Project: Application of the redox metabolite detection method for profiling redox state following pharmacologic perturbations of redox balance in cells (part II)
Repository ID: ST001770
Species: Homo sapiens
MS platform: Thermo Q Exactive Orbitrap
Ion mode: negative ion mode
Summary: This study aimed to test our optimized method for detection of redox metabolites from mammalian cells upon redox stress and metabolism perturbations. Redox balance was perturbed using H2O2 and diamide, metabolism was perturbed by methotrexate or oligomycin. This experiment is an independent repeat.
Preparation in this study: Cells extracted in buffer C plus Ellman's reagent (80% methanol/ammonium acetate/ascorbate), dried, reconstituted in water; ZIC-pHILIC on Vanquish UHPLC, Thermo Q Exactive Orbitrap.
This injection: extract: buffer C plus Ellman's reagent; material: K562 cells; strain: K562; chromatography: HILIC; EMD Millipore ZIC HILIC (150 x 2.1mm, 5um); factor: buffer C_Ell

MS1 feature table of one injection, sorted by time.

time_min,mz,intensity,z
7.83,360.131,6.3e4,-
7.84,226.997,1.0e6,1
7.84,173.093,7.3e5,1
7.84,808.124,5.7e5,1
7.84,254.698,2.5e5,3
7.84,162.041,2.1e5,-
7.84,404.058,1.8e5,2
7.84,242.052,1.6e5,-
7.84,123.902,1.0e5,-
7.84,196.029,7.5e4,-
7.84,118.015,7.2e4,-
7.84,347.110,6.3e4,-
7.84,378.086,5.8e4,-
7.86,383.048,7.7e5,1
7.86,366.110,6.8e5,-
7.86,353.073,3.7e5,1
7.86,379.070,3.5e5,1
7.86,417.189,6.6e4,1
7.86,353.157,5.9e4,-
7.88,403.557,7.9e5,1
7.88,161.046,5.2e5,-
7.88,382.064,3.0e5,1
7.88,370.100,3.0e5,1
7.88,364.053,2.2e5,-
7.88,132.030,1.8e5,-
7.88,168.082,1.4e5,-
7.88,217.030,1.3e5,-
7.88,151.997,1.2e5,-
7.88,253.093,1.2e5,-
7.88,196.075,1.1e5,-
7.88,135.024,1.1e5,-
7.88,830.104,9.4e4,-
7.88,284.039,9.1e4,-
7.88,137.987,8.6e4,-
7.88,394.081,8.6e4,1
7.88,354.068,7.3e4,-
7.88,303.036,7.2e4,-
7.88,278.982,6.6e4,-
7.88,308.099,6.4e4,-
7.90,283.030,6.3e4,-
7.90,359.120,5.6e4,-
7.92,85.030,9.1e5,-
7.92,143.035,4.5e5,-
7.92,112.988,4.4e5,-
7.92,215.033,4.4e5,-
7.92,88.004,3.4e5,-
7.92,153.017,3.3e5,-
7.92,131.035,2.4e5,-
7.92,401.058,2.3e5,1
7.92,95.014,1.5e5,-
7.92,371.084,1.0e5,-
7.92,114.028,8.4e4,-
7.92,185.082,6.4e4,-
7.92,133.087,5.8e4,-
7.92,171.078,5.7e4,-
7.94,458.903,1.4e5,1
7.94,386.035,8.5e4,-
7.94,397.080,7.0e4,-
7.94,259.046,6.9e4,-
7.95,111.020,8.4e5,-
7.95,315.094,7.2e5,1
7.95,290.089,6.1e5,1
7.95,135.035,2.1e5,-
7.95,200.068,1.9e5,-
7.95,72.993,1.3e5,-
7.95,295.886,1.2e5,-
7.95,103.999,1.2e5,-
7.95,125.024,1.1e5,-
7.95,133.014,9.6e4,-
7.95,135.045,8.2e4,-
7.95,404.046,7.0e4,-
7.95,324.058,6.8e4,-
7.95,326.074,6.1e4,-
7.97,344.103,9.4e4,-
7.99,365.993,7.6e5,1
7.99,322.083,4.6e5,-
7.99,164.039,4.4e5,-
7.99,102.056,3.4e5,-
7.99,345.068,3.4e5,1
7.99,243.062,1.4e5,-
7.99,235.171,1.3e5,-
7.99,357.048,1.1e5,-
7.99,293.051,9.2e4,-
7.99,154.015,7.3e4,-
7.99,331.029,6.0e4,-
7.99,200.057,5.9e4,-
8.02,187.061,5.8e4,-
8.06,245.114,2.0e5,1
8.06,303.059,2.0e5,-
8.06,173.082,1.3e5,-
8.06,343.089,1.1e5,-
8.06,349.015,7.8e4,-
8.06,380.047,7.8e4,-
8.06,341.038,7.6e4,-
8.06,325.041,7.4e4,-
8.06,363.021,7.0e4,-
8.06,376.050,6.8e4,-
8.06,289.057,6.5e4,-
8.06,287.039,6.1e4,-
8.10,373.063,4.3e5,-
